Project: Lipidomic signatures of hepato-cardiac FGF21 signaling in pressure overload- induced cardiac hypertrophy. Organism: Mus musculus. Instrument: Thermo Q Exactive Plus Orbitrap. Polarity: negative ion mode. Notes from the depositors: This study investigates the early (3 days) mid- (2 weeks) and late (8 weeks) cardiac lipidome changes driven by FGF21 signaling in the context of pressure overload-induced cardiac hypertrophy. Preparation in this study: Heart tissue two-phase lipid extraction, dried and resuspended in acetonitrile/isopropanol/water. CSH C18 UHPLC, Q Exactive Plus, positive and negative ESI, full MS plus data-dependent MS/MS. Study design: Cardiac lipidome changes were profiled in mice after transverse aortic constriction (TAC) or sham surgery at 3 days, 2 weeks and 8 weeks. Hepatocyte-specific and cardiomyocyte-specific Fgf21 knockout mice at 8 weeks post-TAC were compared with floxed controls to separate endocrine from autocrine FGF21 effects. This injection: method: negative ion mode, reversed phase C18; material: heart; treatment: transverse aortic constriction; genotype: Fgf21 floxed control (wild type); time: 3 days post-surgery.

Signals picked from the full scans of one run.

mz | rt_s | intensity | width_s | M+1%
491.0341 | 534 | 6.1e4 | 21 | -
411.0100 | 534 | 6.0e4 | 6 | -
342.8555 | 534 | 2.0e5 | 24 | -
497.0245 | 534 | 9.7e4 | 26 | -
745.5517 | 534 | 8.8e4 | 4 | -
245.0039 | 534 | 7.6e4 | 3 | -
533.0059 | 534 | 6.2e4 | 8 | -
341.8579 | 535 | 1.9e5 | 14 | -
333.0186 | 535 | 1.2e5 | 19 | -
358.9957 | 535 | 1.0e5 | 25 | -
289.0118 | 535 | 1.0e5 | 20 | -
483.0456 | 535 | 9.4e4 | 38 | -
864.5706 | 535 | 9.1e4 | 18 | -
505.0117 | 535 | 8.0e4 | 42 | -
343.8534 | 535 | 7.7e4 | 23 | -
399.0104 | 535 | 7.3e4 | 12 | -
303.0075 | 535 | 7.1e4 | 42 | -
217.0087 | 535 | 6.4e4 | 42 | -
212.9972 | 535 | 6.4e4 | 3 | -
279.0065 | 535 | 6.2e4 | 13 | -
451.0392 | 536 | 9.4e4 | 74 | -
777.5546 | 536 | 8.4e4 | 8 | -
527.0348 | 536 | 7.8e4 | 37 | -
515.0516 | 536 | 7.2e4 | 35 | -
397.0114 | 536 | 6.4e4 | 4 | -
563.0160 | 536 | 6.0e4 | 24 | -
838.5611 | 536 | 1.6e5 | 27 | 61
351.0089 | 536 | 1.4e5 | 40 | -
152.9956 | 536 | 1.2e5 | 38 | -
164.9957 | 536 | 1.0e5 | 24 | -
533.0425 | 536 | 8.3e4 | 50 | -
344.9983 | 536 | 7.2e4 | 32 | -
850.5614 | 537 | 1.7e5 | 33 | 64
863.5665 | 537 | 1.5e5 | 21 | -
395.0153 | 537 | 7.8e4 | 24 | -
178.9951 | 537 | 6.2e4 | 4 | -
266.9899 | 537 | 6.0e4 | 16 | -
248.9990 | 538 | 9.4e4 | 24 | -
385.0117 | 538 | 8.8e4 | 31 | -
222.9993 | 538 | 1.1e5 | 37 | -
245.0036 | 538 | 9.1e4 | 4 | -
665.0438 | 538 | 6.4e4 | 11 | -
187.9772 | 539 | 1.6e5 | 32 | -
923.4747 | 539 | 1.1e5 | 10 | 60
247.0197 | 539 | 6.0e4 | 29 | -
955.5092 | 539 | 8.1e4 | 20 | -
447.0277 | 540 | 9.4e4 | 38 | -
653.0443 | 540 | 5.9e4 | 45 | -
631.0409 | 541 | 8.5e4 | 19 | -
335.0142 | 541 | 8.3e4 | 32 | -
629.0250 | 541 | 7.2e4 | 20 | -
435.0275 | 541 | 7.2e4 | 40 | -
495.0088 | 541 | 6.7e4 | 27 | -
415.0021 | 541 | 6.7e4 | 18 | -
240.9904 | 541 | 6.7e4 | 42 | -
609.0187 | 541 | 6.1e4 | 11 | -
234.9996 | 541 | 9.2e4 | 65 | -
481.0300 | 541 | 7.1e4 | 28 | -
866.5926 | 541 | 6.6e4 | 12 | -
339.2004 | 541 | 6.0e4 | 19 | -
808.5879 | 542 | 2.5e5 | 15 | -
209.0035 | 542 | 1.2e5 | 30 | -
583.0398 | 542 | 9.3e4 | 71 | -
238.9945 | 542 | 8.2e4 | 66 | -
443.0159 | 542 | 6.9e4 | 9 | -
220.9837 | 542 | 6.5e4 | 36 | -
379.0209 | 542 | 6.2e4 | 15 | -
329.0038 | 542 | 5.9e4 | 24 | -
192.9278 | 543 | 1.8e5 | 35 | -
1458.0899 | 543 | 1.0e5 | 9 | 79
551.0334 | 543 | 1.0e5 | 12 | -
212.9972 | 543 | 9.0e4 | 10 | -
371.0151 | 543 | 8.7e4 | 20 | -
185.0021 | 543 | 8.6e4 | 36 | -
393.0200 | 543 | 7.5e4 | 6 | -
231.0048 | 543 | 7.0e4 | 20 | -
465.0546 | 543 | 6.7e4 | 20 | -
846.4444 | 543 | 6.3e4 | 7 | -
822.5699 | 543 | 5.9e4 | 11 | -
798.4402 | 543 | 1.0e5 | 10 | 57
834.5665 | 543 | 8.5e4 | 28 | -
195.0065 | 543 | 8.3e4 | 29 | -
491.0339 | 543 | 6.9e4 | 17 | -
206.9416 | 543 | 6.4e4 | 16 | -
575.0158 | 543 | 5.9e4 | 7 | -
744.5426 | 544 | 1.7e5 | 5 | -
847.4421 | 544 | 1.7e5 | 10 | -
341.0043 | 544 | 1.5e5 | 23 | -
381.0199 | 544 | 6.2e4 | 15 | -
159.8926 | 545 | 1.3e5 | 40 | -
589.0318 | 545 | 6.3e4 | 24 | -
728.5244 | 545 | 2.3e5 | 10 | 46
872.5647 | 545 | 2.0e5 | 17 | 54
259.0010 | 545 | 1.5e5 | 36 | -
337.0298 | 545 | 1.4e5 | 33 | -
401.0424 | 545 | 9.2e4 | 5 | -
301.0118 | 545 | 8.1e4 | 32 | -
269.0055 | 545 | 6.7e4 | 41 | -
418.9967 | 545 | 6.4e4 | 15 | -
435.0080 | 545 | 6.0e4 | 18 | -
952.5079 | 546 | 2.4e5 | 17 | -
173.9250 | 546 | 2.3e5 | 27 | -
159.9775 | 546 | 1.1e5 | 10 | -
154.9912 | 546 | 1.0e5 | 20 | -
821.5665 | 546 | 9.7e4 | 17 | -
331.0028 | 546 | 8.2e4 | 64 | -
433.0484 | 546 | 8.2e4 | 12 | -
245.0041 | 546 | 8.2e4 | 11 | -
824.5822 | 546 | 6.9e4 | 10 | -
389.0063 | 546 | 6.8e4 | 42 | -
397.0111 | 546 | 6.5e4 | 12 | -
381.0001 | 546 | 6.4e4 | 15 | -
499.0209 | 546 | 6.4e4 | 57 | -
545.0429 | 546 | 6.2e4 | 27 | -
818.5707 | 547 | 2.2e5 | 10 | -
745.5420 | 547 | 1.1e5 | 10 | -
501.0365 | 547 | 1.1e5 | 27 | -
230.9880 | 547 | 9.2e4 | 11 | -
511.0399 | 547 | 9.2e4 | 22 | -
908.4603 | 547 | 9.0e4 | 6 | -
281.0056 | 547 | 8.6e4 | 14 | -
199.0014 | 547 | 7.4e4 | 20 | -
746.5610 | 547 | 7.3e4 | 11 | -
271.0012 | 547 | 6.8e4 | 32 | -
359.0143 | 547 | 6.9e4 | 5 | -
315.0279 | 547 | 6.5e4 | 26 | -
918.5545 | 548 | 2.5e5 | 17 | 66
827.6288 | 548 | 1.1e5 | 8 | 46
220.8867 | 548 | 1.1e5 | 11 | -
403.0215 | 548 | 8.6e4 | 35 | -
347.0140 | 548 | 6.7e4 | 14 | -
513.0360 | 548 | 6.4e4 | 18 | -
467.0340 | 548 | 6.1e4 | 38 | -
369.0362 | 549 | 9.2e4 | 63 | -
539.0349 | 549 | 7.4e4 | 38 | -
349.0297 | 549 | 6.3e4 | 7 | -
650.4984 | 549 | 1.8e5 | 8 | 41
819.5751 | 549 | 1.1e5 | 13 | -
183.0064 | 549 | 8.0e4 | 45 | -
613.0306 | 549 | 7.6e4 | 37 | -
697.0493 | 549 | 7.0e4 | 14 | -
909.4592 | 550 | 1.8e5 | 8 | 57
515.0151 | 550 | 8.3e4 | 79 | -
595.0399 | 550 | 6.4e4 | 6 | -
214.9930 | 550 | 1.0e5 | 45 | -
453.0183 | 550 | 7.8e4 | 40 | -
171.0188 | 550 | 6.9e4 | 105 | -
249.0155 | 550 | 6.4e4 | 41 | -
572.4822 | 550 | 6.2e4 | 8 | -
173.0020 | 550 | 6.1e4 | 41 | -
599.5011 | 551 | 1.6e5 | 9 | 42
200.9972 | 551 | 1.4e5 | 67 | -
417.0173 | 551 | 8.4e4 | 31 | -
212.9970 | 551 | 8.2e4 | 6 | -
187.1060 | 551 | 7.2e4 | 38 | -
365.0055 | 551 | 7.1e4 | 12 | -
298.9962 | 551 | 6.4e4 | 9 | -
356.9995 | 552 | 9.6e4 | 33 | -
591.0280 | 552 | 8.2e4 | 40 | -
619.0215 | 552 | 7.5e4 | 44 | -
190.9927 | 552 | 7.3e4 | 37 | -
483.0089 | 552 | 6.8e4 | 34 | -
274.9959 | 552 | 6.4e4 | 34 | -
696.4882 | 553 | 2.3e5 | 9 | 48
257.0051 | 553 | 8.5e4 | 69 | -
377.0248 | 553 | 6.9e4 | 13 | -
531.0272 | 553 | 6.6e4 | 10 | -
287.0326 | 553 | 6.5e4 | 16 | -
381.0197 | 553 | 8.5e4 | 18 | -
284.9970 | 553 | 7.7e4 | 68 | -
687.0477 | 553 | 6.8e4 | 9 | -
234.9832 | 553 | 6.7e4 | 11 | -
599.0348 | 553 | 6.7e4 | 10 | -
860.4551 | 554 | 2.3e5 | 7 | 59
245.0041 | 554 | 9.2e4 | 11 | -
361.0134 | 554 | 6.7e4 | 11 | -
228.9922 | 554 | 6.7e4 | 5 | -
651.0282 | 554 | 6.6e4 | 30 | -
607.0414 | 554 | 6.5e4 | 7 | -
467.0144 | 554 | 6.4e4 | 11 | -
499.0207 | 554 | 6.3e4 | 8 | -
299.0141 | 554 | 6.3e4 | 16 | -
317.0029 | 554 | 6.0e4 | 7 | -
577.0320 | 554 | 9.0e4 | 120 | -
507.0280 | 554 | 7.9e4 | 20 | -
665.0441 | 554 | 7.8e4 | 12 | -
224.9978 | 554 | 7.7e4 | 32 | -
565.0120 | 554 | 7.6e4 | 5 | -
221.0037 | 554 | 6.7e4 | 25 | -
941.4722 | 555 | 1.3e5 | 15 | -
212.9101 | 555 | 1.0e5 | 7 | -
517.0310 | 555 | 7.3e4 | 11 | -
563.0159 | 555 | 6.0e4 | 9 | -
824.4547 | 556 | 8.6e4 | 6 | -
297.1627 | 556 | 8.1e4 | 41 | -
563.0336 | 556 | 7.2e4 | 15 | -
649.0325 | 556 | 6.3e4 | 9 | -
766.5405 | 556 | 2.4e5 | 14 | 50
859.5314 | 556 | 1.1e5 | 7 | -
561.0193 | 556 | 6.6e4 | 5 | -
641.0447 | 556 | 6.0e4 | 27 | -
268.9856 | 557 | 7.3e4 | 11 | -
605.0627 | 557 | 7.1e4 | 7 | -
623.0542 | 557 | 7.0e4 | 3 | -
285.0005 | 557 | 6.9e4 | 12 | -
595.0225 | 557 | 6.8e4 | 10 | -
157.8996 | 557 | 6.0e4 | 3 | -
385.0313 | 557 | 1.0e5 | 38 | -
930.4314 | 557 | 9.0e4 | 5 | -
541.0315 | 557 | 8.0e4 | 9 | -
331.0228 | 557 | 7.0e4 | 9 | -
591.0472 | 557 | 6.9e4 | 11 | -
327.0081 | 557 | 6.0e4 | 6 | -
1004.5232 | 558 | 7.2e4 | 6 | -
913.5823 | 559 | 1.3e5 | 5 | -
413.0256 | 559 | 1.1e5 | 18 | -
367.0038 | 559 | 1.0e5 | 11 | -
349.0134 | 559 | 9.9e4 | 14 | -
639.0287 | 559 | 8.3e4 | 18 | -
609.0385 | 559 | 7.1e4 | 43 | -
715.0417 | 559 | 7.0e4 | 12 | -
683.0351 | 559 | 6.6e4 | 4 | -
665.0282 | 559 | 6.6e4 | 6 | -
187.9407 | 559 | 6.6e4 | 8 | -
631.0227 | 559 | 6.5e4 | 8 | -
339.2001 | 559 | 6.3e4 | 7 | -
889.5806 | 559 | 1.2e5 | 8 | -
317.0068 | 559 | 8.9e4 | 13 | -
567.0281 | 559 | 7.7e4 | 34 | -
523.0229 | 559 | 7.0e4 | 6 | -
220.8866 | 559 | 6.5e4 | 5 | -
249.0189 | 559 | 6.2e4 | 7 | -
935.4318 | 560 | 1.1e5 | 6 | -
545.0256 | 560 | 7.9e4 | 37 | -
477.0382 | 560 | 7.6e4 | 17 | -
409.0139 | 560 | 7.4e4 | 7 | -
535.0224 | 560 | 7.2e4 | 11 | -
411.0101 | 560 | 7.0e4 | 4 | -
585.0192 | 560 | 6.4e4 | 12 | -
337.0105 | 560 | 6.0e4 | 6 | -
889.4750 | 560 | 2.1e5 | 6 | -
858.6040 | 560 | 1.7e5 | 13 | -
569.0242 | 560 | 9.0e4 | 44 | -
182.9864 | 560 | 8.2e4 | 40 | -
737.0455 | 560 | 6.8e4 | 11 | -
776.5611 | 561 | 2.1e5 | 10 | -
481.0127 | 561 | 1.1e5 | 5 | -
770.5716 | 561 | 1.1e5 | 9 | -
230.9882 | 561 | 9.4e4 | 5 | -
226.9968 | 561 | 6.1e4 | 6 | -
363.0085 | 561 | 6.0e4 | 3 | -
794.5707 | 562 | 2.0e5 | 14 | -
791.2670 | 562 | 1.5e5 | 8 | -
786.5472 | 562 | 1.1e5 | 10 | -
495.0285 | 562 | 1.0e5 | 11 | -
603.0476 | 562 | 7.7e4 | 18 | -
858.5275 | 562 | 1.7e5 | 29 | -
934.4303 | 562 | 1.4e5 | 15 | -
267.0099 | 562 | 1.2e5 | 14 | -
529.0307 | 562 | 9.4e4 | 41 | -
591.0111 | 562 | 8.2e4 | 7 | -
447.0275 | 562 | 8.1e4 | 5 | -
503.0152 | 562 | 8.0e4 | 12 | -
185.0056 | 562 | 6.1e4 | 5 | -
936.4317 | 563 | 1.8e5 | 8 | -
399.0102 | 563 | 8.0e4 | 17 | -
235.0030 | 563 | 7.9e4 | 12 | -
623.0162 | 563 | 6.6e4 | 5 | -
445.0318 | 564 | 1.0e5 | 22 | -
611.0343 | 564 | 8.1e4 | 95 | -
539.0350 | 564 | 7.7e4 | 17 | -
463.0225 | 564 | 1.0e5 | 28 | -
197.7627 | 564 | 6.3e4 | 7 | -
789.8107 | 565 | 1.9e5 | 10 | 65
791.2776 | 566 | 1.5e5 | 3 | -
930.4311 | 566 | 1.2e5 | 8 | -
770.5561 | 566 | 1.0e5 | 13 | -
750.5368 | 566 | 1.9e5 | 18 | -
419.2573 | 567 | 1.4e5 | 4 | -
795.5717 | 567 | 1.0e5 | 5 | -
300.9916 | 567 | 9.8e4 | 9 | -
317.0070 | 567 | 8.5e4 | 10 | -
285.0004 | 567 | 8.5e4 | 6 | -
277.0108 | 567 | 6.7e4 | 42 | -
187.9407 | 567 | 6.3e4 | 5 | -
258.9008 | 567 | 1.7e5 | 11 | -
802.6177 | 567 | 1.6e5 | 9 | -
233.1543 | 567 | 9.4e4 | 19 | -
297.1628 | 567 | 8.9e4 | 9 | -
201.8581 | 567 | 7.9e4 | 18 | -
933.4313 | 567 | 7.1e4 | 4 | -
653.0271 | 567 | 7.0e4 | 6 | -
395.0357 | 567 | 6.5e4 | 5 | -
621.0382 | 568 | 1.1e5 | 6 | -
349.0134 | 568 | 1.1e5 | 7 | -
647.0532 | 568 | 8.4e4 | 36 | -
431.0160 | 569 | 1.2e5 | 8 | -
367.0040 | 569 | 1.1e5 | 7 | -
248.9991 | 569 | 8.2e4 | 18 | -
555.0466 | 569 | 7.8e4 | 10 | -
449.0069 | 569 | 7.5e4 | 29 | -
169.0858 | 569 | 6.6e4 | 17 | -
820.5672 | 569 | 6.4e4 | 4 | -
883.6184 | 569 | 2.3e5 | 13 | -
916.4819 | 569 | 1.7e5 | 5 | -
625.0501 | 569 | 9.7e4 | 36 | -
423.0082 | 569 | 9.6e4 | 66 | -
389.0061 | 569 | 7.3e4 | 70 | -
261.0157 | 569 | 6.6e4 | 5 | -
671.0360 | 569 | 6.0e4 | 33 | -
413.0261 | 570 | 9.4e4 | 20 | -
607.0223 | 570 | 7.9e4 | 17 | -
481.0129 | 570 | 7.4e4 | 42 | -
235.0030 | 570 | 6.7e4 | 3 | -
591.0476 | 570 | 6.4e4 | 18 | -
481.3329 | 570 | 6.2e4 | 16 | -
747.7180 | 571 | 9.9e4 | 7 | -
698.5143 | 571 | 7.8e4 | 10 | -
230.9878 | 571 | 7.6e4 | 7 | -
848.4549 | 571 | 6.6e4 | 5 | -
627.0290 | 571 | 6.0e4 | 5 | -
938.4711 | 572 | 2.6e5 | 21 | -
657.0569 | 572 | 7.0e4 | 116 | -
661.0319 | 572 | 6.5e4 | 97 | -
571.0411 | 572 | 6.3e4 | 28 | -
461.0437 | 572 | 6.0e4 | 33 | -
212.9972 | 572 | 9.3e4 | 20 | -
435.0079 | 572 | 7.2e4 | 40 | -
745.7073 | 572 | 7.1e4 | 9 | -
581.0245 | 572 | 6.6e4 | 28 | -
746.7133 | 573 | 1.1e5 | 8 | -
257.0052 | 573 | 8.0e4 | 35 | -
289.0119 | 573 | 8.0e4 | 67 | -
613.0504 | 573 | 6.3e4 | 10 | -
736.5301 | 574 | 1.2e5 | 9 | -
1003.5222 | 574 | 9.2e4 | 15 | -
589.0320 | 574 | 7.1e4 | 67 | -
523.0230 | 574 | 6.4e4 | 9 | -
965.4850 | 574 | 6.3e4 | 7 | -
747.5186 | 574 | 6.1e4 | 15 | -
1029.5390 | 574 | 8.8e4 | 11 | 63
327.0079 | 574 | 6.0e4 | 35 | -
779.5654 | 575 | 1.2e5 | 23 | -
465.0182 | 575 | 1.1e5 | 67 | -
610.5331 | 575 | 1.0e5 | 8 | -
509.0244 | 575 | 7.3e4 | 70 | -
399.0267 | 575 | 7.1e4 | 37 | -
1002.5235 | 575 | 5.9e4 | 10 | -
220.9838 | 576 | 7.6e4 | 70 | -
401.0424 | 576 | 7.3e4 | 32 | -
385.0115 | 576 | 7.2e4 | 31 | -
929.4408 | 576 | 6.9e4 | 9 | -
435.0276 | 576 | 6.7e4 | 67 | -
676.5141 | 577 | 8.8e4 | 9 | -
575.0531 | 577 | 7.0e4 | 32 | -
625.5170 | 578 | 1.4e5 | 8 | 39
171.0188 | 578 | 7.1e4 | 36 | -
377.0250 | 578 | 7.0e4 | 61 | -
409.0310 | 578 | 6.5e4 | 26 | -
499.0209 | 578 | 6.2e4 | 30 | -
892.6088 | 578 | 2.4e5 | 13 | 59
212.9102 | 578 | 1.6e5 | 14 | -
230.9881 | 578 | 8.0e4 | 9 | -
215.8454 | 578 | 8.0e4 | 9 | -
637.0501 | 578 | 7.7e4 | 27 | -
897.4593 | 578 | 7.6e4 | 10 | 50
417.0173 | 578 | 7.5e4 | 69 | -
696.5076 | 578 | 7.1e4 | 9 | -
332.8273 | 578 | 6.6e4 | 7 | -
535.0220 | 578 | 6.5e4 | 14 | -
274.9960 | 578 | 6.3e4 | 38 | -
201.8582 | 579 | 7.2e4 | 5 | -
906.6247 | 579 | 6.5e4 | 12 | -
513.0362 | 579 | 6.0e4 | 72 | -
777.6139 | 580 | 2.0e5 | 10 | 41
762.5458 | 580 | 1.3e5 | 9 | 63
221.0038 | 580 | 7.1e4 | 72 | -
314.8610 | 580 | 7.1e4 | 10 | -
381.0199 | 580 | 6.4e4 | 14 | -
259.0011 | 581 | 1.6e5 | 65 | -
230.9880 | 581 | 8.1e4 | 7 | -
726.5466 | 581 | 7.4e4 | 8 | -
319.0391 | 581 | 6.2e4 | 24 | -
238.9946 | 581 | 7.6e4 | 69 | -
449.0238 | 581 | 7.5e4 | 56 | -
182.9864 | 581 | 6.3e4 | 25 | -
459.0279 | 581 | 6.1e4 | 64 | -
218.9880 | 582 | 1.4e5 | 43 | -
385.0314 | 582 | 6.6e4 | 32 | -
850.5615 | 583 | 1.4e5 | 35 | -
411.0104 | 583 | 6.2e4 | 12 | -
838.5975 | 583 | 1.3e5 | 14 | 55
369.0360 | 583 | 8.3e4 | 36 | -
413.0060 | 583 | 6.8e4 | 39 | -
746.5142 | 583 | 6.7e4 | 31 | -
437.0234 | 584 | 1.0e5 | 67 | -
223.0194 | 584 | 7.7e4 | 31 | -
467.0143 | 584 | 7.2e4 | 37 | -
194.9234 | 584 | 6.0e4 | 38 | -
792.5774 | 585 | 1.1e5 | 13 | 55
